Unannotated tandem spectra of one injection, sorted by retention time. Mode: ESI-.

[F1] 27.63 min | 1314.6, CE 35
1266.3(76)|1267.7(190)
1268.4(1000)

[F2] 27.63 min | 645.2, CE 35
289.3(110)|408.8(887)
481.0(196)|563.2(106)
575.3(133)|576.6(295)
586.2(194)|587.7(137)
597.8(377)|599.0(806)
599.8(307)|600.7(130)
609.0(1000)|610.0(224)
621.7(758)|622.9(124)
624.9(119)|627.3(133)

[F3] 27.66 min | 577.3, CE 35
179.0(178)|221.1(43)
250.9(57)|280.8(39)
322.8(54)|340.9(1000)
341.9(37)|354.8(33)
530.0(55)|530.9(206)
531.9(52)

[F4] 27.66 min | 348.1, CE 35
207.0(953)|208.1(49)
278.8(61)|290.9(379)
304.0(1000)|305.1(84)

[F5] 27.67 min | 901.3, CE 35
430.2(200)|669.0(139)
677.1(142)|742.6(131)
764.7(182)|778.9(213)
797.0(159)|832.6(199)
833.3(577)|852.6(267)
853.6(727)|854.8(1000)
855.8(475)|864.3(203)
868.1(192)|882.2(134)
883.6(244)|884.2(155)

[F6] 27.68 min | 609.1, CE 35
255.0(92)|257.1(75)
271.1(69)|284.0(324)
285.0(538)|286.0(103)
300.0(273)|301.0(1000)
302.0(165)|343.0(48)
429.0(511)|430.0(123)
447.2(54)|540.8(100)
561.5(47)|562.3(41)
564.2(48)|592.1(46)

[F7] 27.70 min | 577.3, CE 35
179.0(278)|221.1(55)
250.2(43)|250.8(37)
306.2(33)|310.9(37)
323.0(90)|340.3(196)
340.9(1000)|341.8(64)
354.9(79)|356.0(38)
492.3(30)|508.6(34)
530.0(38)|530.9(252)
532.0(78)

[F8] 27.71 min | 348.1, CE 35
206.9(1000)|208.1(47)
278.8(78)|280.9(30)
290.8(392)|303.9(932)
305.1(83)

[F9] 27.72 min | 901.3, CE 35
286.7(357)|597.0(313)
656.9(234)|739.1(273)
818.2(142)|830.9(431)
833.4(312)|834.3(179)
837.3(146)|853.4(765)
854.5(1000)|855.3(198)
860.3(162)|867.5(178)
877.3(146)|879.3(181)
881.1(185)|884.1(154)

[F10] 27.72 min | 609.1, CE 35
179.0(45)|255.1(70)
257.1(72)|283.8(258)
285.0(502)|300.0(218)
301.0(1000)|302.1(89)
327.1(63)|343.0(44)
429.1(555)|430.1(97)
447.1(85)|489.2(55)
528.0(42)|539.9(44)
540.8(76)|562.6(88)

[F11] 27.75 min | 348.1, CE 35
207.0(926)|208.1(38)
278.9(76)|290.8(422)
304.1(1000)|305.1(49)

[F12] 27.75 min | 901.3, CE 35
287.0(271)|659.6(249)
679.7(279)|694.1(283)
809.8(327)|811.2(249)
832.2(337)|833.1(1000)
836.0(257)|853.5(835)
854.2(585)|855.1(976)
856.0(311)|857.3(562)
871.4(266)|881.5(281)
882.3(376)|883.5(422)

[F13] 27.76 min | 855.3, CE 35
536.1(216)|609.0(38)
633.2(47)|674.9(88)
691.1(60)|692.3(43)
693.1(333)|698.1(1000)
699.1(30)|792.9(36)
794.1(34)|795.1(83)
807.6(59)|808.4(44)
835.1(47)|836.6(104)
837.2(334)

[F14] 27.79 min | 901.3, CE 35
735.9(143)|742.4(163)
765.4(132)|818.0(204)
831.4(167)|832.6(230)
833.5(283)|834.1(168)
836.2(316)|838.8(142)
840.5(162)|852.9(563)
854.3(851)|855.0(1000)
856.0(259)|857.7(234)
877.8(130)|882.1(284)

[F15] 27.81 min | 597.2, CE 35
357.0(542)|358.2(94)
387.1(417)|388.1(88)
417.1(210)|434.2(42)
459.2(121)|460.0(40)
460.9(93)|477.0(1000)
478.1(193)|489.0(118)
490.1(40)|506.9(52)
528.8(102)|549.4(80)
552.9(83)|579.1(219)

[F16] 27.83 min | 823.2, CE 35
499.1(127)|500.1(31)
659.1(90)|661.0(1000)
662.0(179)|677.1(37)

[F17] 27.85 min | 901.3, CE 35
287.0(238)|724.8(290)
737.2(488)|753.8(270)
767.0(277)|809.3(233)
811.2(262)|831.1(345)
833.2(1000)|834.2(841)
853.7(499)|854.6(934)
855.4(766)|860.9(309)
868.1(246)|869.1(334)
879.2(438)|882.9(489)

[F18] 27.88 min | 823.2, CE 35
499.0(144)|659.1(133)
660.4(99)|661.0(1000)
662.1(193)|677.1(45)

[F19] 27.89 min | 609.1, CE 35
179.1(37)|271.0(53)
300.0(267)|301.0(1000)
302.1(121)|343.1(53)
447.3(71)|528.2(41)
539.6(40)|540.6(45)
541.7(36)|542.7(36)
561.5(70)|562.5(65)
563.2(71)|565.3(42)
590.5(55)|591.8(76)

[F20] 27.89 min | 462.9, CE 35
218.9(62)|221.0(51)
394.1(35)|395.0(87)
396.0(37)|403.2(37)
404.1(219)|404.8(1000)
405.8(182)|415.8(49)
417.9(37)

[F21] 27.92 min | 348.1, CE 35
207.0(995)|208.1(56)
279.0(44)|290.9(363)
304.0(1000)|305.0(71)

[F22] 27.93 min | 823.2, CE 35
499.1(93)|500.1(35)
659.0(182)|660.9(1000)
662.1(213)|677.1(42)

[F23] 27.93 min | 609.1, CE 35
255.2(47)|270.9(65)
300.1(413)|301.0(1000)
302.0(162)|343.1(83)
445.2(45)|446.9(67)
511.2(70)|526.4(42)
540.7(81)|541.7(49)
543.3(51)|561.1(40)
561.9(81)|562.8(60)
584.5(58)|591.1(44)

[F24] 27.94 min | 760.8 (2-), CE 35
713.9(104)|714.7(279)
715.3(79)|736.7(188)
737.6(1000)

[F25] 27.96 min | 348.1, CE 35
207.0(1000)|208.1(36)
278.8(77)|290.9(330)
304.0(982)|305.0(67)

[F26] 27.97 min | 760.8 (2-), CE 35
713.1(35)|713.9(124)
714.9(420)|736.7(345)
737.7(1000)

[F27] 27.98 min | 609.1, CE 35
271.1(34)|300.0(277)
301.0(1000)|302.1(115)
343.0(64)|445.2(94)
446.9(47)|511.2(36)
526.7(31)|529.0(35)
539.8(46)|540.8(78)
561.5(89)|562.4(43)
563.2(51)|592.2(33)

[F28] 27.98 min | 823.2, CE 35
497.2(35)|499.1(125)
515.2(37)|659.0(363)
660.2(149)|661.0(1000)
662.0(149)|677.2(51)
774.9(38)|778.9(31)

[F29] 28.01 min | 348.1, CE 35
207.0(1000)|208.1(41)
278.9(63)|290.8(385)
304.0(967)|305.1(74)

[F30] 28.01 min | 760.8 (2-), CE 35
713.8(102)|714.8(427)
736.8(354)|737.7(1000)

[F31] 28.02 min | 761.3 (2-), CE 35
713.8(91)|714.8(523)
715.8(50)|736.7(309)
737.5(1000)|738.2(580)

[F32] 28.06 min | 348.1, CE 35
207.0(1000)|208.1(52)
278.9(78)|290.8(357)
304.0(964)|305.0(75)

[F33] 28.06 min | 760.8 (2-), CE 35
713.8(67)|714.8(373)
736.7(148)|737.7(1000)

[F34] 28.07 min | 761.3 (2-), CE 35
714.6(262)|715.3(163)
736.8(117)|737.8(1000)

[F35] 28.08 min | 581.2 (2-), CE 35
323.1(135)|419.2(177)
420.1(36)|500.2(1000)
501.1(109)|677.1(47)
839.0(138)|840.2(75)

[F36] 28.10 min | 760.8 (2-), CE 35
714.6(323)|715.2(84)
736.7(46)|737.7(1000)

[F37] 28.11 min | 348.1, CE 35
207.0(1000)|208.1(50)
278.9(66)|290.9(415)
304.0(945)|305.0(71)

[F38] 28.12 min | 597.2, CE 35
271.1(50)|357.0(626)
358.1(133)|387.0(509)
388.0(124)|417.1(163)
418.2(32)|459.1(142)
460.1(40)|460.9(32)
477.0(1000)|478.0(202)
489.1(117)|490.0(35)
507.0(105)|561.0(34)
579.1(177)|580.1(38)

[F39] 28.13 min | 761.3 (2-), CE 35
714.6(361)|715.4(290)
736.9(73)|737.5(1000)
738.2(608)

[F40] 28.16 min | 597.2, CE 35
271.1(55)|357.1(660)
358.1(140)|387.0(479)
388.0(98)|417.1(177)
418.0(42)|459.1(158)
460.3(54)|477.0(1000)
478.0(211)|489.1(129)
490.2(35)|507.1(140)
561.2(31)|579.0(214)
580.1(38)

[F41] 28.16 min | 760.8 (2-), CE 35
714.8(361)|737.7(1000)

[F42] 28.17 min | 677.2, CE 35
353.1(52)|497.1(32)
514.9(1000)|515.9(224)
597.2(62)|609.1(42)
629.7(34)

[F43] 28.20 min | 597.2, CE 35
271.0(50)|357.1(651)
358.2(108)|387.1(502)
388.1(105)|417.1(211)
418.1(34)|459.0(147)
460.1(30)|477.0(1000)
478.1(194)|489.0(137)
507.0(83)|508.1(31)
579.1(154)|580.1(49)

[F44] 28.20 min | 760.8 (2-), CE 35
714.8(458)|737.7(1000)

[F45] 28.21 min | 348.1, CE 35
207.0(1000)|208.1(42)
278.8(75)|290.9(387)
304.0(994)|305.0(59)

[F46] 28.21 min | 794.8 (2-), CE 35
659.2(153)|684.1(45)
714.1(35)|724.4(56)
725.1(195)|726.2(213)
727.1(79)|746.9(367)
747.9(157)|748.6(137)
749.3(38)|770.0(33)
775.3(31)|776.1(39)
777.4(34)|1298.2(40)
1430.4(1000)|1431.3(79)

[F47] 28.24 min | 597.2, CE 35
271.1(47)|357.1(589)
358.1(101)|387.1(478)
388.2(115)|417.1(171)
418.2(33)|459.1(149)
460.1(33)|476.9(1000)
478.0(220)|489.1(105)
490.0(34)|507.2(77)
561.2(32)|579.0(186)
580.0(58)

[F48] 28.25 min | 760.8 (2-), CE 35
714.8(401)|737.6(1000)

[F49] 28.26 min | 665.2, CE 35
379.0(207)|498.8(869)
499.8(66)|596.9(127)
618.8(1000)|619.9(77)

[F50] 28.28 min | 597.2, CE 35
271.0(50)|357.1(616)
358.2(141)|387.1(461)
388.2(114)|417.1(179)
418.1(46)|459.1(151)
460.1(30)|477.0(1000)
478.0(205)|489.1(108)
507.1(99)|579.0(166)
580.1(47)

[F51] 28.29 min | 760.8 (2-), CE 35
714.8(390)|737.6(1000)

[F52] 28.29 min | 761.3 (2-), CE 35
714.7(240)|715.3(154)
737.2(69)|737.8(1000)

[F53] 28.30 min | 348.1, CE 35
206.9(1000)|207.9(54)
278.8(63)|290.8(432)
304.0(984)|305.1(83)

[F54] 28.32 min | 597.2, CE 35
271.0(59)|357.1(644)
358.2(100)|387.1(520)
388.2(98)|417.1(186)
459.1(180)|460.1(47)
477.0(1000)|478.0(199)
489.1(118)|490.1(31)
507.1(100)|508.0(34)
579.0(196)|580.1(49)

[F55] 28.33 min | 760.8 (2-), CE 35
714.8(385)|737.6(1000)

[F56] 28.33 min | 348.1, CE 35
207.0(981)|208.1(54)
278.8(58)|290.8(383)
304.0(1000)|305.1(95)

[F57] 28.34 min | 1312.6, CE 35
1266.2(1000)

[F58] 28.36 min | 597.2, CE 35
271.1(86)|357.1(606)
358.1(132)|387.0(565)
388.2(106)|417.1(190)
418.2(44)|459.2(134)
460.1(44)|460.8(31)
476.9(1000)|478.1(239)
489.1(106)|490.1(33)
507.0(78)|579.0(198)
580.1(37)

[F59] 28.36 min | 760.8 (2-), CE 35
714.6(331)|715.2(112)
737.7(1000)

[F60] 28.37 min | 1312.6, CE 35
1266.3(1000)

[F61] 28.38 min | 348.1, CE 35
207.0(996)|208.1(46)
278.9(82)|291.0(383)
304.0(1000)|305.1(70)

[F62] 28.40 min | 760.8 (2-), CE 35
714.6(320)|715.3(122)
737.7(1000)

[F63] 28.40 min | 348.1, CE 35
207.0(960)|208.1(48)
279.0(67)|290.9(387)
304.0(1000)|305.0(83)

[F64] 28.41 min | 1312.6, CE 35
1266.3(1000)

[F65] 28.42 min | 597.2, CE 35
271.2(95)|357.1(595)
358.1(150)|387.0(480)
388.0(83)|417.1(137)
433.1(175)|435.1(80)
459.1(107)|460.1(66)
460.7(51)|477.0(1000)
478.0(212)|489.2(105)
506.9(96)|528.0(52)
528.7(79)|579.2(146)

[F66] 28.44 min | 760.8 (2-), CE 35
714.8(425)|737.7(1000)

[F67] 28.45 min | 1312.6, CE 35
1266.3(1000)

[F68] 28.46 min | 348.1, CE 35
207.0(973)|208.0(47)
278.8(80)|290.9(375)
304.0(1000)|305.0(79)

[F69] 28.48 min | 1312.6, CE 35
1266.3(1000)

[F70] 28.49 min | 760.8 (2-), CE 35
714.8(407)|737.6(1000)

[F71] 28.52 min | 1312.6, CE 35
1266.3(1000)

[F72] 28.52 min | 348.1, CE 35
207.0(958)|208.1(40)
278.9(74)|290.9(389)
304.0(1000)|305.1(65)

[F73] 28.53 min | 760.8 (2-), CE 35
714.8(435)|737.7(1000)

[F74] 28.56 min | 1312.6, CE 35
1266.2(1000)
